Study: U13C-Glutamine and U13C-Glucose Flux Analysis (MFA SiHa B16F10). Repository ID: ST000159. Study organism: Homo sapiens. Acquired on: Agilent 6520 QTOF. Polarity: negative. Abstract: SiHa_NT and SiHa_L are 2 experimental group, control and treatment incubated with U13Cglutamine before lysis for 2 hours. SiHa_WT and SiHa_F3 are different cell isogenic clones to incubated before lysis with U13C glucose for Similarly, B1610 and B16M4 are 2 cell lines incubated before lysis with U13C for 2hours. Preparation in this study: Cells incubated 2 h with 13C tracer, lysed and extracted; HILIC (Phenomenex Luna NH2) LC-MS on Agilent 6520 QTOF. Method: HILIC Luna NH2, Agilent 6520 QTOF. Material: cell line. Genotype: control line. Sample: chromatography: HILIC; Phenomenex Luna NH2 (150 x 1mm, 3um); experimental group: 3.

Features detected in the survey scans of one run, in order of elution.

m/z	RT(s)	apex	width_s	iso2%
326.843	1193	1.1e3	26	-
249.021	1194	1.7e3	6	-
342.828	1194	1.1e3	26	-
247.038	1195	2.1e3	21	-
233.047	1195	1.3e3	5	-
195.036	1195	1.1e3	15	-
479.971	1199	1.3e3	16	-
447.033	1200	2.1e3	27	-
249.019	1200	1.7e3	25	-
416.270	1200	1.3e3	49	-
192.951	1202	2.4e3	30	-
983.000	1202	1.7e3	230	-
348.837	1202	1.7e3	12	-
271.881	1202	1.4e3	56	-
354.844	1202	1.0e3	20	-
254.958	1203	1.8e3	57	-
157.122	1203	1.2e3	20	-
233.044	1204	1.5e3	15	-
252.863	1204	1.1e3	19	-
177.040	1204	1.1e3	11	-
312.876	1207	1.1e3	5	-
238.860	1207	1.0e3	5	-
370.861	1208	2.5e3	14	-
247.041	1208	1.1e3	12	-
348.842	1209	1.6e3	27	-
254.885	1210	2.1e3	24	-
330.898	1210	2.0e3	6	-
430.824	1210	1.3e3	8	-
461.292	1210	1.0e3	31	-
744.085	1211	1.3e3	10	-
372.038	1211	1.1e3	13	-
212.911	1212	3.7e3	357	-
230.908	1212	1.4e3	21	-
170.893	1212	1.1e3	16	-
308.883	1213	1.2e3	19	-
557.889	1214	1.3e3	24	-
257.925	1214	1.2e3	75	-
371.539	1215	2.8e3	22	-
330.845	1215	1.4e3	33	-
193.903	1215	1.1e3	79	-
